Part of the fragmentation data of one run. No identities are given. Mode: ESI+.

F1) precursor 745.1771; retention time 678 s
mz[313.194]=0.01
mz[389.255]=0.01
mz[409.266]=0.01
mz[438.291]=0.01
mz[447.290]=0.01
mz[467.310]=0.01
mz[467.813]=0.01
mz[496.323]=0.01
mz[496.829]=0.01
mz[505.335]=0.01
mz[525.347]=0.01
mz[554.370]=0.01
mz[554.873]=0.01
mz[563.381]=0.01
mz[725.490]=0.01
mz[725.828]=0.01
mz[737.500]=0.01
mz[745.178]=1.00

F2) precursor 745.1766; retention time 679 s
mz[117.092]=0.01
mz[331.208]=0.01
mz[380.243]=0.01
mz[438.291]=0.01
mz[438.788]=0.01
mz[447.293]=0.01
mz[467.305]=0.01
mz[496.328]=0.01
mz[525.348]=0.01
mz[737.505]=0.01
mz[745.177]=1.00

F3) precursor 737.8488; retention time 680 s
mz[117.091]=0.38
mz[175.132]=0.26
mz[313.201]=0.22
mz[331.211]=0.22
mz[380.245]=0.35
mz[389.250]=0.40
mz[409.267]=1.00
mz[409.767]=0.34
mz[438.288]=1.00
mz[438.793]=0.42
mz[467.308]=0.70
mz[467.813]=0.43
mz[474.342]=0.44
mz[496.332]=0.76
mz[496.830]=0.46
mz[505.336]=0.26
mz[525.350]=0.75
mz[525.853]=0.32
mz[554.372]=0.44
mz[554.871]=0.25
mz[583.392]=0.42
mz[679.457]=0.22

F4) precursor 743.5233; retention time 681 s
mz[117.091]=0.49
mz[175.134]=0.39
mz[351.222]=0.42
mz[371.241]=0.45
mz[380.248]=0.66
mz[389.251]=0.40
mz[409.265]=0.93
mz[409.769]=0.45
mz[438.287]=0.83
mz[438.790]=0.51
mz[447.292]=0.57
mz[467.311]=0.96
mz[496.329]=1.00
mz[496.836]=0.54
mz[505.341]=0.41
mz[525.352]=0.64
mz[554.366]=0.65
mz[563.382]=0.45
mz[583.390]=0.56
mz[612.411]=0.38
mz[621.428]=0.38
mz[737.508]=0.69

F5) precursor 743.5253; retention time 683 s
mz[117.092]=0.36
mz[313.201]=0.40
mz[351.223]=0.42
mz[380.249]=0.73
mz[389.252]=0.53
mz[409.264]=0.82
mz[409.770]=0.40
mz[438.287]=1.00
mz[438.787]=0.42
mz[447.294]=0.53
mz[467.310]=0.79
mz[467.810]=0.46
mz[496.329]=0.66
mz[496.832]=0.62
mz[505.334]=0.62
mz[506.337]=0.35
mz[554.368]=0.72
mz[583.391]=0.51
mz[621.418]=0.43
mz[679.459]=0.51
mz[737.504]=0.68
mz[740.192]=0.38

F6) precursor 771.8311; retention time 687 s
mz[158.958]=0.04
mz[226.951]=0.05
mz[419.261]=0.04
mz[420.258]=0.06
mz[703.530]=0.22
mz[704.530]=0.12
mz[705.536]=0.05
mz[744.669]=0.05
mz[744.842]=0.81
mz[745.180]=1.00
mz[745.509]=0.94
mz[745.841]=0.61
mz[746.186]=0.19
mz[746.510]=0.09
mz[769.008]=0.05

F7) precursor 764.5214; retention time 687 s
mz[226.953]=0.03
mz[419.252]=0.03
mz[439.288]=0.02
mz[467.308]=0.02
mz[496.325]=0.02
mz[559.526]=0.02
mz[703.527]=0.12
mz[704.527]=0.09
mz[705.526]=0.03
mz[744.839]=0.29
mz[745.179]=0.31
mz[745.511]=0.15
mz[745.842]=0.09
mz[746.176]=0.05
mz[762.013]=0.04
mz[762.251]=0.04
mz[762.504]=0.05
mz[764.523]=1.00

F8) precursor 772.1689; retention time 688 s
mz[216.925]=0.08
mz[703.522]=0.68
mz[704.532]=0.23
mz[705.531]=0.06
mz[729.482]=0.05
mz[744.840]=0.57
mz[745.176]=0.84
mz[745.511]=1.00
mz[745.849]=0.54
mz[746.184]=0.33
mz[746.505]=0.15
mz[769.013]=0.12
mz[769.251]=0.13
mz[769.515]=0.08

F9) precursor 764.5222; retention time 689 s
mz[226.951]=0.01
mz[438.278]=0.01
mz[447.291]=0.01
mz[467.301]=0.01
mz[525.348]=0.01
mz[621.416]=0.01
mz[641.442]=0.01
mz[679.501]=0.01
mz[703.528]=0.05
mz[704.527]=0.02
mz[740.996]=0.01
mz[744.844]=0.11
mz[745.176]=0.12
mz[745.519]=0.07
mz[745.844]=0.02
mz[761.746]=0.01
mz[762.012]=0.02
mz[762.255]=0.04
mz[762.500]=0.02
mz[762.752]=0.01
mz[763.008]=0.02
mz[764.526]=1.00

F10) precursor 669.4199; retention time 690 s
mz[90.980]=0.04
mz[158.966]=0.05
mz[226.954]=0.08
mz[667.554]=0.03
mz[669.418]=1.00

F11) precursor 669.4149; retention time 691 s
mz[226.951]=0.04
mz[666.450]=0.03
mz[669.419]=1.00

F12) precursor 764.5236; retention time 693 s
mz[380.246]=0.01
mz[389.254]=0.01
mz[408.260]=0.01
mz[409.261]=0.01
mz[438.289]=0.01
mz[447.297]=0.01
mz[467.308]=0.01
mz[467.813]=0.01
mz[496.329]=0.01
mz[496.829]=0.01
mz[505.339]=0.01
mz[554.374]=0.01
mz[621.414]=0.01
mz[679.462]=0.01
mz[703.524]=0.01
mz[737.505]=0.01
mz[744.841]=0.02
mz[745.173]=0.01
mz[745.511]=0.01
mz[762.255]=0.01
mz[762.501]=0.01
mz[764.524]=1.00

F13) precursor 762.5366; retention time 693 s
mz[99.080]=0.27
mz[380.245]=0.43
mz[389.250]=0.31
mz[438.293]=0.25
mz[438.788]=0.39
mz[467.305]=1.00
mz[496.327]=0.91
mz[496.834]=0.33
mz[505.338]=0.25
mz[525.858]=0.24
mz[554.377]=0.29
mz[554.875]=0.42
mz[612.920]=0.23
mz[621.422]=0.29
mz[703.531]=0.30
mz[717.983]=0.24
mz[737.502]=0.45
mz[744.846]=0.56
mz[745.178]=0.64
mz[745.504]=0.27
mz[759.188]=0.26
mz[759.512]=0.29

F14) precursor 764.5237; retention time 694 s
mz[117.094]=0.01
mz[380.243]=0.01
mz[389.256]=0.01
mz[409.269]=0.01
mz[438.284]=0.01
mz[438.790]=0.01
mz[467.307]=0.01
mz[467.811]=0.01
mz[496.327]=0.01
mz[496.827]=0.01
mz[505.341]=0.01
mz[554.367]=0.01
mz[583.397]=0.01
mz[621.415]=0.01
mz[703.523]=0.01
mz[737.503]=0.01
mz[744.837]=0.01
mz[745.175]=0.01
mz[745.510]=0.01
mz[762.253]=0.01
mz[762.757]=0.01
mz[764.524]=1.00

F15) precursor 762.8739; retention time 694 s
mz[117.091]=0.45
mz[186.127]=0.33
mz[313.199]=0.36
mz[389.247]=0.32
mz[409.266]=0.57
mz[438.292]=1.00
mz[447.292]=0.45
mz[467.307]=0.79
mz[467.808]=0.39
mz[496.328]=0.57
mz[496.831]=0.65
mz[505.335]=0.53
mz[525.350]=0.61
mz[554.370]=0.36
mz[563.374]=0.38
mz[583.392]=0.34
mz[583.892]=0.53
mz[612.428]=0.33
mz[679.460]=0.51
mz[737.509]=0.32
mz[744.846]=0.53
mz[745.183]=0.33

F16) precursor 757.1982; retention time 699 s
mz[157.105]=0.25
mz[175.135]=0.32
mz[186.125]=0.35
mz[351.223]=0.22
mz[380.248]=0.37
mz[389.250]=0.38
mz[409.269]=0.75
mz[409.770]=0.57
mz[438.290]=0.92
mz[438.789]=0.34
mz[447.294]=0.39
mz[467.306]=1.00
mz[467.810]=0.57
mz[496.330]=0.76
mz[496.829]=0.58
mz[525.351]=0.70
mz[525.854]=0.43
mz[554.369]=0.52
mz[554.871]=0.33
mz[583.392]=0.28
mz[612.413]=0.29
mz[621.419]=0.31

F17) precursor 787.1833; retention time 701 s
mz[187.038]=0.05
mz[764.186]=0.58
mz[764.522]=1.00
mz[764.858]=0.64
mz[765.190]=0.40
mz[765.527]=0.13
mz[783.534]=0.22
mz[783.769]=0.03
mz[783.868]=0.40
mz[784.017]=0.03
mz[784.207]=0.15
mz[784.538]=0.12
mz[784.871]=0.03

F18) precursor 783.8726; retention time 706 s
mz[447.291]=0.01
mz[467.304]=0.02
mz[496.831]=0.01
mz[623.395]=0.01
mz[722.576]=0.02
mz[764.194]=0.15
mz[764.522]=0.14
mz[764.855]=0.09
mz[765.027]=0.01
mz[765.189]=0.01
mz[765.525]=0.01
mz[782.183]=0.01
mz[783.870]=1.00

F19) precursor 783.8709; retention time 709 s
mz[186.123]=0.01
mz[351.224]=0.01
mz[409.271]=0.01
mz[409.772]=0.01
mz[438.289]=0.01
mz[438.793]=0.01
mz[447.289]=0.01
mz[496.331]=0.01
mz[496.833]=0.01
mz[525.353]=0.01
mz[554.871]=0.01
mz[583.379]=0.01
mz[583.908]=0.01
mz[612.410]=0.01
mz[743.485]=0.01
mz[764.194]=0.02
mz[764.523]=0.03
mz[764.851]=0.02
mz[765.194]=0.01
mz[779.868]=0.01
mz[782.193]=0.01
mz[783.872]=1.00

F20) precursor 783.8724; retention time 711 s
mz[380.247]=0.01
mz[409.269]=0.01
mz[429.282]=0.01
mz[438.294]=0.01
mz[438.790]=0.01
mz[447.291]=0.01
mz[467.307]=0.01
mz[467.817]=0.01
mz[496.336]=0.01
mz[525.353]=0.01
mz[554.372]=0.01
mz[612.412]=0.01
mz[737.510]=0.01
mz[764.196]=0.01
mz[764.532]=0.02
mz[764.854]=0.01
mz[783.871]=1.00

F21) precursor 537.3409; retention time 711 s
mz[281.296]=0.05
mz[282.280]=0.22
mz[283.284]=0.04
mz[299.304]=0.05
mz[535.286]=0.03
mz[537.340]=1.00

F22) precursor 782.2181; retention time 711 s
mz[233.174]=0.35
mz[371.245]=0.46
mz[380.249]=0.53
mz[389.252]=0.49
mz[409.273]=0.36
mz[438.789]=0.37
mz[447.293]=0.46
mz[467.311]=0.43
mz[468.307]=0.34
mz[496.336]=0.72
mz[496.831]=0.35
mz[525.354]=0.49
mz[525.854]=0.44
mz[526.358]=0.39
mz[554.362]=0.33
mz[612.418]=0.56
mz[621.417]=0.37
mz[737.521]=0.44
mz[764.181]=0.53
mz[764.528]=1.00
mz[764.857]=0.34
mz[779.524]=0.32

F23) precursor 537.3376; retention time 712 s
mz[123.119]=0.02
mz[200.104]=0.02
mz[281.294]=0.04
mz[282.282]=0.22
mz[283.282]=0.06
mz[299.309]=0.05
mz[535.320]=0.03
mz[537.338]=1.00

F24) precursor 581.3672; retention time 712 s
mz[580.451]=0.02
mz[581.299]=0.04
mz[581.365]=1.00

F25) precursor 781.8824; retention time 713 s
mz[117.093]=0.65
mz[157.107]=0.51
mz[186.126]=0.43
mz[380.236]=0.47
mz[380.748]=0.59
mz[409.264]=0.62
mz[438.284]=0.93
mz[447.301]=0.58
mz[467.308]=0.75
mz[467.816]=0.80
mz[496.326]=0.94
mz[496.839]=0.55
mz[525.347]=1.00
mz[525.853]=0.71
mz[554.373]=0.95
mz[554.872]=0.54
mz[622.404]=0.45
mz[737.492]=0.45
mz[738.507]=0.55
mz[743.736]=0.46
mz[764.519]=0.57
mz[778.551]=0.45

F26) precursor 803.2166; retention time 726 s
mz[216.923]=0.02
mz[218.922]=0.02
mz[226.953]=0.04
mz[409.268]=0.03
mz[783.536]=0.20
mz[783.872]=0.17
mz[784.200]=0.13
mz[784.538]=0.06
mz[784.876]=0.03
mz[801.435]=0.03
mz[801.492]=0.07
mz[803.221]=1.00

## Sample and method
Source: Homo sapiens
Acquired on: maXis
Study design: Fecal samples from people with HIV who use opioids and methamphetamine were profiled by untargeted metabolomics. Each sample was run with and without a buffer, alongside blanks and standard mixes. The design mainly compares the two preparations.
Preparation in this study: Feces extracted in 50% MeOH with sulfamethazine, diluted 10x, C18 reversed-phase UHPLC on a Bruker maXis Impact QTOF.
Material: feces
Treatment: with buffer
Extract: 50% methanol
Method: C18 RP-UHPLC, Bruker maXis Impact
Clinical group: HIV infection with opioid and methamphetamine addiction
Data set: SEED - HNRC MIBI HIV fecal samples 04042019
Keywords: CMI, SEED, HIV, fecal, Human
MassIVE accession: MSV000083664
